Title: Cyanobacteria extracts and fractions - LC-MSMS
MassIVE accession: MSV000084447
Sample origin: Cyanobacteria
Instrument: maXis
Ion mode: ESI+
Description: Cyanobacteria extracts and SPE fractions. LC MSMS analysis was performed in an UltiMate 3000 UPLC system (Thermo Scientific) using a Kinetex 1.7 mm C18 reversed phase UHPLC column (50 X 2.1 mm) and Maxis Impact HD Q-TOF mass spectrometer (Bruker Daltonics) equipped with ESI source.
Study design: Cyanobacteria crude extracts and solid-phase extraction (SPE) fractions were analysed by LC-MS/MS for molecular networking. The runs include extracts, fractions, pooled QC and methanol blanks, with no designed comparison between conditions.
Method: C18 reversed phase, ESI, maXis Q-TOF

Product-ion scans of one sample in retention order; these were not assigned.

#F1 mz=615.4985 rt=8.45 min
ions = [(313.2629, 100), (285.2095, 24), (314.2667, 22), (267.1978, 16), (359.2499, 12), (201.1464, 12), (615.4971, 8), (286.2135, 6), (187.1286, 5), (173.1122, 5), (239.2218, 4), (257.2324, 4), (159.0954, 4), (185.1133, 4), (175.1286, 4)]

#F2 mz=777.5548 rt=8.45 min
ions = [(313.2630, 100), (314.2665, 24), (285.2096, 13), (267.1973, 11), (359.2507, 8), (201.1469, 7), (239.2213, 5), (615.4973, 5)]

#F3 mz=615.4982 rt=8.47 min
ions = [(313.2630, 100), (285.2088, 22), (267.1975, 19), (314.2666, 19), (201.1458, 11), (359.2500, 11), (615.4965, 9), (187.1295, 5), (286.2117, 5), (268.2015, 5), (175.1282, 5), (145.0785, 4), (159.0957, 4), (131.0615, 4), (173.1121, 4)]

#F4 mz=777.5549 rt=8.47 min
ions = [(313.2633, 100), (314.2674, 18), (285.2098, 12), (201.1470, 10), (267.1969, 9), (359.2505, 8), (615.4977, 5), (239.2236, 5)]

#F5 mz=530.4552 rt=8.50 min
ions = [(260.2237, 100), (528.4579, 66), (252.2183, 53), (528.4901, 47), (105.0426, 30), (278.2343, 29), (95.0582, 22), (261.2268, 22), (109.0757, 21), (462.4070, 20), (348.2799, 17), (243.1977, 14), (81.0396, 14), (466.4380, 12), (119.0608, 12), (117.0442, 11), (123.0907, 10), (512.4485, 9), (271.2693, 8), (145.0786, 8), (279.2430, 8), (159.0956, 7), (231.1936, 7), (131.0605, 7), (300.2802, 7), (135.0945, 7), (283.2733, 7), (83.0564, 6)]

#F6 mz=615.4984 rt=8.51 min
ions = [(313.2635, 100), (285.2084, 28), (314.2671, 26), (267.1981, 23), (201.1458, 12), (613.4699, 8), (359.2483, 7), (613.5148, 7), (187.1297, 7), (135.0936, 7), (257.2328, 6), (175.1304, 6), (95.0570, 6), (612.5123, 6), (268.2026, 6), (286.2091, 5), (173.1138, 5), (105.0433, 5), (119.0596, 5), (133.0776, 5), (109.0741, 5), (199.1310, 5), (159.0948, 5), (243.1951, 5), (121.0767, 4), (360.2517, 4)]

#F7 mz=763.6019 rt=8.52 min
ions = [(763.6013, 100), (402.2945, 33), (461.3702, 10), (403.2964, 8), (116.0445, 5), (462.3756, 3), (580.5345, 1), (404.2945, 1)]

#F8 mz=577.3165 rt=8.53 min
ions = [(577.3157, 100), (535.2699, 72), (536.2767, 18), (507.2703, 9), (574.4947, 9), (575.5024, 7), (133.0783, 5), (537.2792, 5), (109.0754, 5), (260.2237, 4), (549.3235, 4), (506.2335, 3), (105.0427, 3), (461.2295, 3), (403.3079, 3)]

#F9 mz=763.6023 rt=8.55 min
ions = [(763.6010, 100), (402.2942, 34), (403.2983, 11), (461.3701, 9), (116.0448, 5), (580.5303, 4), (462.3708, 3), (404.2996, 2), (280.2513, 1)]

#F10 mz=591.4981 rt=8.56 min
ions = [(313.2628, 100), (335.2486, 55), (261.2080, 34), (314.2668, 23), (336.2514, 15), (573.4865, 12), (243.1963, 10), (121.0766, 9), (109.0749, 8), (95.0576, 8), (262.2108, 8), (135.0930, 8), (149.1114, 7), (159.0951, 5), (187.1285, 5), (591.4992, 5), (173.1116, 5), (239.2209, 5), (163.1264, 5), (574.4866, 4), (161.1107, 4), (123.0923, 4), (317.2356, 4), (81.0400, 4)]

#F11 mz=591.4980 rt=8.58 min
ions = [(313.2630, 100), (335.2484, 55), (261.2076, 44), (314.2679, 25), (573.4851, 12), (336.2516, 11), (109.0748, 10), (149.1117, 9), (589.4621, 9), (95.0583, 9), (243.1966, 9), (135.0940, 8), (262.2114, 8), (239.2234, 6), (121.0760, 6), (163.1265, 5), (257.2334, 5), (137.1104, 5), (85.0715, 5), (173.1118, 5), (133.0770, 5), (317.2383, 4), (107.0594, 4), (574.4901, 4)]

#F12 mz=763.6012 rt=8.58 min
ions = [(763.6008, 100), (402.2943, 33), (403.2968, 8), (461.3695, 8), (116.0451, 5), (462.3729, 3), (184.0535, 2), (404.2996, 1)]

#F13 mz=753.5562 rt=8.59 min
ions = [(313.2627, 100), (335.2482, 43), (750.5500, 43), (751.5554, 24), (314.2679, 24), (261.2084, 18), (573.4913, 15), (336.2525, 13), (243.1970, 11), (584.4609, 8), (496.3603, 7), (280.2518, 7), (147.0941, 6), (591.4915, 6), (262.2118, 5), (95.0571, 5), (274.2402, 5), (135.0929, 5), (315.2691, 5), (494.3457, 4)]

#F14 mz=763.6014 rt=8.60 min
ions = [(763.6011, 100), (402.2942, 31), (403.2968, 9), (461.3712, 8), (116.0448, 6), (462.3729, 3), (404.3019, 2), (358.2994, 1)]

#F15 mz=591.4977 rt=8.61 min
ions = [(313.2629, 100), (335.2484, 24), (314.2662, 21), (261.2085, 18), (243.1954, 15), (163.1267, 9), (336.2520, 6), (121.0771, 6), (95.0571, 6), (177.1443, 5), (239.2216, 5), (244.1995, 5), (149.1105, 4), (573.4850, 4), (257.2318, 4)]

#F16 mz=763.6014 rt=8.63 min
ions = [(763.6013, 100), (402.2941, 35), (403.2977, 9), (461.3696, 8), (116.0452, 5), (462.3741, 3), (404.3000, 2)]

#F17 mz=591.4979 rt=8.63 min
ions = [(313.2629, 100), (314.2670, 23), (335.2481, 20), (261.2082, 17), (243.1965, 12), (177.1439, 7), (121.0765, 7), (163.1267, 6), (173.1133, 5), (336.2520, 5), (135.0939, 5), (257.2332, 5), (573.4833, 4), (109.0753, 4)]

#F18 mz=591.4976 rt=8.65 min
ions = [(313.2639, 100), (335.2496, 21), (314.2682, 21), (334.2299, 18), (261.2098, 11), (352.2448, 10), (135.0954, 9), (537.4368, 9), (163.1264, 9), (243.1981, 8), (588.5326, 8), (257.2317, 8), (589.4691, 8), (123.0896, 7), (121.0757, 7), (109.0751, 7), (262.2124, 7), (341.2971, 7), (177.1434, 6), (137.0755, 6), (588.4859, 6), (589.4061, 6), (95.0590, 5), (111.0542, 5), (79.0235, 5), (233.2093, 5), (573.4893, 5), (147.0941, 4)]

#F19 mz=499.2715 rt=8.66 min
ions = [(496.4851, 100), (499.2730, 41), (497.4860, 36), (172.0945, 11), (426.4055, 9), (184.8704, 7), (105.0447, 6), (428.4132, 5), (233.0783, 5), (250.1616, 4), (284.8007, 4), (285.8058, 4), (457.3349, 4)]

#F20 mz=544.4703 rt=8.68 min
ions = [(542.4703, 100), (260.2242, 36), (252.2175, 25), (266.2345, 19), (257.2135, 15), (274.2404, 12), (526.4597, 12), (81.0411, 10), (95.0566, 9), (243.1952, 9), (275.2238, 9), (159.0951, 9), (544.4780, 9), (105.0434, 8), (261.2285, 8), (541.4645, 8), (253.2227, 7), (145.0792, 7), (109.0730, 6), (278.2333, 6), (135.0942, 6), (496.4481, 5), (362.2954, 5), (258.2137, 5), (527.4599, 5), (133.0773, 5), (119.0598, 5), (187.1293, 5)]

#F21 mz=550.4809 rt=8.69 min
ions = [(260.2236, 100), (278.2363, 20), (243.1958, 19), (261.2265, 17), (272.2451, 13), (95.0577, 12), (109.0752, 11), (159.0960, 10), (145.0788, 9), (131.0613, 9), (123.0908, 9), (117.0441, 9), (300.2793, 8), (81.0400, 8), (119.0597, 6), (368.3077, 6), (548.4791, 6), (336.2794, 6), (231.1971, 5), (107.0600, 5), (244.1955, 5), (282.2661, 4), (147.0914, 4), (514.4536, 4), (248.2240, 4), (532.4693, 4), (350.2944, 4), (296.2837, 4)]

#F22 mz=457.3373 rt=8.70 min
ions = [(233.0755, 100), (120.9410, 76), (345.2079, 60), (457.3393, 34), (251.0850, 11), (346.2105, 10), (363.2180, 7), (234.0789, 6)]

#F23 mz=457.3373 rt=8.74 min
ions = [(233.0754, 100), (120.9410, 96), (345.2075, 62), (457.3394, 30), (251.0872, 13), (346.2111, 11), (234.0806, 9), (363.2234, 6)]

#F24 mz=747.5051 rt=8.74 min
ions = [(747.5050, 100), (497.3056, 15), (491.2584, 7), (498.3090, 4), (313.2636, 2), (492.2621, 2), (239.2224, 1), (475.3242, 1), (314.2679, 1), (499.3122, 1), (184.0537, 1)]

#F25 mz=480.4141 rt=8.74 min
ions = [(98.9569, 100), (478.4365, 9), (116.9691, 5)]

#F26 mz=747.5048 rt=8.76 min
ions = [(747.5047, 100), (497.3055, 17), (491.2585, 8), (498.3092, 5), (313.2632, 2), (492.2603, 2), (239.2232, 1), (499.3131, 1), (475.3220, 1)]

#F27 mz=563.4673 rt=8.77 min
ions = [(313.2629, 100), (314.2662, 24), (233.1743, 21), (307.2154, 20), (215.1631, 18), (135.0932, 14), (149.1104, 12), (121.0766, 8), (95.0574, 7), (260.2238, 7), (205.1772, 6), (257.2336, 6), (109.0754, 5), (123.0921, 5), (147.0943, 5), (145.0788, 5), (266.2337, 5), (239.2209, 5), (173.1125, 5), (545.4554, 5), (159.0950, 5), (81.0399, 4), (216.1666, 4)]

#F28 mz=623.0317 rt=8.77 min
ions = [(623.0312, 100), (540.0040, 80), (477.9849, 30), (558.0151, 26), (393.9642, 16), (455.9816, 16), (475.9921, 16), (413.9712, 9), (415.9665, 9), (541.0060, 9), (331.9435, 8), (351.9508, 6), (457.9787, 4), (478.9824, 4)]

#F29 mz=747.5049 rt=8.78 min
ions = [(747.5045, 100), (497.3056, 19), (491.2588, 9), (498.3093, 6), (313.2630, 3), (492.2630, 3), (239.2217, 1), (499.3124, 1), (475.3248, 1), (243.0694, 1), (314.2666, 1)]

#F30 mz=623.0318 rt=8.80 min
ions = [(623.0317, 100), (540.0046, 80), (477.9857, 34), (558.0159, 26), (475.9901, 17), (455.9824, 16), (393.9640, 15), (413.9711, 11), (415.9667, 10), (331.9431, 9), (541.0042, 9), (351.9516, 6), (457.9761, 4), (289.9314, 4), (559.0165, 4)]

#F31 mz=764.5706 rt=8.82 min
ions = [(764.5703, 100), (402.2938, 12), (461.3699, 4), (403.2994, 3), (116.0451, 2), (462.3735, 1), (482.3052, 1)]

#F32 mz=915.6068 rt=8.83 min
ions = [(913.5925, 100), (915.6031, 31), (659.3619, 4)]

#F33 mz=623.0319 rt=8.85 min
ions = [(623.0319, 100), (540.0048, 83), (477.9849, 33), (558.0143, 28), (475.9903, 18), (393.9631, 16), (415.9669, 11), (455.9801, 11), (413.9694, 11), (331.9429, 10), (541.0079, 10), (351.9503, 7), (289.9322, 6), (457.9786, 5), (478.9837, 5), (329.9476, 4)]

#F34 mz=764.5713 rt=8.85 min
ions = [(764.5702, 100), (402.2939, 18), (461.3696, 6), (403.2975, 5), (116.0449, 3), (313.2611, 2), (582.5411, 2), (598.4829, 2), (404.3019, 1), (462.3706, 1), (761.5290, 1), (358.3018, 1), (147.0953, 1), (420.3067, 1), (175.1284, 1), (259.1899, 1), (333.2304, 1), (762.5660, 1)]

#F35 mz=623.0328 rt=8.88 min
ions = [(623.0320, 100), (540.0044, 82), (477.9857, 32), (558.0153, 26), (475.9900, 19), (455.9834, 17), (393.9648, 15), (415.9659, 11), (413.9703, 11), (331.9444, 8), (541.0074, 8), (457.9789, 7), (351.9528, 6), (289.9319, 5), (269.9247, 4), (395.9615, 4), (478.9838, 4), (290.9153, 4)]

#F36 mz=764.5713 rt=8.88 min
ions = [(764.5685, 100), (402.2933, 8), (313.2645, 4), (403.2975, 2), (598.4792, 2), (461.3687, 2), (116.0441, 1), (333.2355, 1), (462.3681, 1), (571.4716, 1), (175.1295, 1), (259.1922, 1), (482.3073, 1), (761.5345, 1), (762.5768, 1), (95.0587, 1), (241.1799, 1)]

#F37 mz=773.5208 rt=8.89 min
ions = [(773.5210, 100), (497.3049, 18), (517.2751, 8), (498.3098, 5), (313.2651, 2), (518.2784, 2), (314.2665, 1), (239.2222, 1), (499.3117, 1), (475.3233, 1), (355.0598, 1), (243.0683, 1)]

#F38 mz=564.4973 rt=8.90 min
ions = [(257.2129, 100), (274.2405, 98), (145.0783, 36), (272.2457, 33), (95.0578, 32), (81.0399, 27), (292.2517, 27), (131.0620, 25), (275.2390, 25), (159.0953, 25), (258.2154, 22), (173.1131, 21), (179.1600, 21), (109.0745, 19), (133.0776, 17), (105.0428, 16), (147.0944, 15), (231.1955, 15), (123.0921, 14), (245.2115, 12), (119.0597, 12), (135.0926, 9), (262.2392, 9), (562.4970, 9), (260.2240, 8), (546.4888, 8), (175.1280, 8), (149.1104, 8)]

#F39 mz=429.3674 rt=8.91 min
ions = [(165.0699, 100), (205.1058, 21), (163.0904, 15), (191.0883, 15), (166.0730, 14), (177.0715, 14), (429.3665, 14), (149.0733, 14), (219.1222, 10), (137.0739, 8), (427.2994, 7), (303.2219, 7), (426.4088, 7), (139.0537, 6), (233.1462, 6), (187.0917, 6), (167.0749, 5), (176.1030, 5), (204.0954, 5), (85.0734, 5), (175.0895, 5), (109.0764, 4), (275.1861, 4), (93.0424, 4)]

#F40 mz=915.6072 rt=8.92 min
ions = [(915.6070, 100), (551.2650, 6), (913.5908, 5), (552.2692, 3), (515.3156, 3), (639.2827, 3), (640.2866, 1), (553.2753, 1), (313.2646, 1), (516.3212, 1), (830.5758, 1)]

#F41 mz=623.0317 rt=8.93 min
ions = [(623.0308, 100), (540.0032, 82), (477.9847, 28), (558.0143, 25), (475.9890, 17), (393.9642, 16), (455.9829, 12), (415.9663, 12), (413.9715, 11), (541.0066, 9), (331.9439, 8), (351.9507, 6), (311.9366, 5), (373.9589, 4), (395.9598, 4), (457.9804, 4), (289.9320, 4)]

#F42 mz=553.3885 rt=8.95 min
ions = [(313.1698, 100), (553.3870, 46), (314.1728, 15), (263.1843, 7), (315.1704, 6)]

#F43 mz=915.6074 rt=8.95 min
ions = [(915.6067, 100), (551.2634, 33), (639.2838, 16), (552.2681, 16), (913.5870, 9), (313.2632, 8), (640.2837, 6), (553.2731, 5), (337.2643, 5), (830.5718, 4), (575.5046, 3), (831.5790, 2), (607.2536, 2), (638.2721, 2), (849.5538, 2), (621.2700, 2), (515.3208, 2), (633.2599, 2), (553.3834, 2), (912.5698, 2), (912.6358, 2), (773.5162, 1), (401.2791, 1)]

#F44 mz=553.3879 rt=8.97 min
ions = [(313.1700, 100), (553.3878, 44), (314.1733, 18), (263.1850, 7), (315.1686, 6)]

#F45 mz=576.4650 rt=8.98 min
ions = [(104.9734, 100), (345.2013, 26), (531.4050, 18), (291.1861, 10), (122.9859, 10), (313.2639, 10), (273.1738, 8), (346.2047, 7), (105.9768, 7), (85.0718, 6), (266.2352, 6), (532.4085, 5), (574.4834, 5), (260.2213, 5), (111.0910, 5), (177.0012, 4), (106.9700, 4), (72.9972, 4), (280.2508, 4), (158.9904, 4)]

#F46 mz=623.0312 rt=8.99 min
ions = [(623.0316, 100), (540.0038, 81), (477.9859, 32), (558.0146, 23), (475.9912, 18), (455.9820, 15), (393.9637, 15), (415.9673, 12), (541.0070, 10), (413.9693, 9), (331.9435, 9), (351.9509, 7), (457.9791, 5), (373.9580, 5), (289.9330, 4), (269.9248, 4), (353.9478, 4)]

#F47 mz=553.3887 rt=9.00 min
ions = [(313.1698, 100), (553.3874, 48), (262.2395, 39), (550.6263, 32), (264.2562, 29), (282.2659, 20), (551.6313, 16), (314.1732, 15), (205.1408, 14), (280.2515, 13), (315.1692, 10), (298.2605, 10), (263.2430, 8), (121.0756, 8), (300.2787, 7), (551.4933, 7), (105.0426, 7), (252.2552, 6), (459.3543, 6), (516.4694, 6), (95.0577, 6), (536.4959, 6), (119.0579, 6), (145.0809, 6), (256.2475, 6), (250.2341, 6), (551.4109, 5), (312.1609, 5)]

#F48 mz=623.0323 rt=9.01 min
ions = [(623.0308, 100), (540.0042, 83), (477.9853, 30), (558.0149, 26), (393.9627, 17), (475.9905, 15), (455.9832, 13), (415.9665, 11), (413.9713, 11), (331.9444, 10), (541.0069, 9), (351.9516, 7), (457.9783, 6), (289.9307, 4), (290.9171, 4), (353.9469, 4), (269.9242, 4)]

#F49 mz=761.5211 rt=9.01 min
ions = [(761.5203, 100), (497.3067, 16), (598.4786, 9), (402.2962, 8), (505.2758, 5), (313.2661, 5), (498.3087, 3), (461.3658, 3), (184.0524, 3), (759.5677, 3), (759.5959, 3), (318.1678, 3), (314.2622, 3), (758.5226, 2), (758.6006, 2), (506.2755, 2), (491.2637, 2), (116.0449, 2), (599.4741, 2), (285.2332, 2), (511.3179, 2), (159.1031, 2), (742.6110, 2), (135.0935, 1), (117.0442, 1), (512.3229, 1), (403.3006, 1), (89.0316, 1)]

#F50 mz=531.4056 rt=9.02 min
ions = [(260.2238, 100), (104.9734, 38), (528.5021, 31), (253.1429, 31), (264.2555, 26), (529.4561, 25), (262.2360, 20), (528.4554, 19), (529.5048, 18), (278.2358, 15), (462.4078, 15), (243.1945, 14), (256.2506, 14), (280.2534, 13), (81.0386, 10), (105.0433, 10), (95.0583, 9), (145.0768, 9), (352.3081, 8), (250.2369, 8), (111.0900, 8), (109.0786, 7), (248.2211, 7), (516.4758, 7), (257.2511, 7), (284.2837, 6), (191.0872, 6), (119.0624, 6)]

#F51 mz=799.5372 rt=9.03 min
ions = [(799.5369, 100), (497.3059, 19), (543.2913, 6), (498.3091, 6), (313.2628, 2), (544.2922, 2), (239.2229, 1), (314.2692, 1), (499.3128, 1)]
